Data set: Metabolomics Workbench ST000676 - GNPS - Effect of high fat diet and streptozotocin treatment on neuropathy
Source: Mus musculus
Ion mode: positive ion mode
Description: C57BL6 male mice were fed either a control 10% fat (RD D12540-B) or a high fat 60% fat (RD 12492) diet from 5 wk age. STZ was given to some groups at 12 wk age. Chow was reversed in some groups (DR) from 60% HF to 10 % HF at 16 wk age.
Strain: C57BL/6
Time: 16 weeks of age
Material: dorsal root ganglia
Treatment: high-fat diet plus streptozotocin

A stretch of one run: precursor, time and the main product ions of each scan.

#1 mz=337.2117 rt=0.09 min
	59.0613[100]
	279.0834[5]

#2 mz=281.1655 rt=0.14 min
	151.0233[100]
	150.0216[85]
	149.0183[59]
	207.0851[20]
	206.0830[9]
	205.0796[4]
	122.0275[4]
	121.0254[4]
	123.0311[3]

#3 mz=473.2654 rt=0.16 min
	473.2658[100]
	59.0624[13]
	301.1391[5]
	361.1940[3]
	412.9447[2]
	412.9737[2]
	311.0330[1]
	413.2672[1]
	392.8801[1]
	412.8763[1]

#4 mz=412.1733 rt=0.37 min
	412.1689[100]
	136.0704[31]
	394.1483[25]
	114.8895[15]
	201.9253[14]
	248.7732[14]
	112.8931[11]
	275.0945[10]
	304.7346[9]
	250.7709[8]

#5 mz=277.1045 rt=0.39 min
	277.1041[100]
	112.8957[49]
	136.9385[3]

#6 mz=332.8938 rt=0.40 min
	136.9394[100]
	234.9166[64]
	332.8942[28]

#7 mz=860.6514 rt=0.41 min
	762.7002[100]
	664.7289[55]
	566.7610[45]
	582.7325[30]
	564.7581[28]
	310.8486[28]
	308.8520[26]
	468.7741[24]
	292.8761[22]
	466.7798[20]

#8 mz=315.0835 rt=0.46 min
	315.0854[100]
	136.9397[3]
	150.9763[2]
	233.0767[1]
	217.0948[1]
	114.8942[1]
	255.1579[1]
	136.9771[1]
	257.2129[1]
	255.0218[1]

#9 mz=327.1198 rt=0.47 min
	327.1194[100]
	229.1393[9]
	98.9838[4]
	245.1247[3]
	253.1073[3]
	250.9975[3]
	245.1088[2]
	174.9892[2]
	251.0277[2]
	244.9656[2]

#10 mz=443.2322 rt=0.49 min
	443.2313[100]
	415.2010[15]
	360.9567[2]
	386.1659[2]
	399.1841[2]
	327.1324[1]
	398.9613[1]
	399.1656[1]
	258.9380[1]
	278.9565[1]

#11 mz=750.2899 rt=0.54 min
	364.1180[100]
	750.2928[26]
	425.1339[22]

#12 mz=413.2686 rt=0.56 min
	413.2682[100]
	88.1121[31]
	396.2329[15]
	376.2621[2]
	378.2030[2]
	315.0846[1]
	378.2196[1]
	338.1670[1]
	325.1294[1]
	376.2432[1]
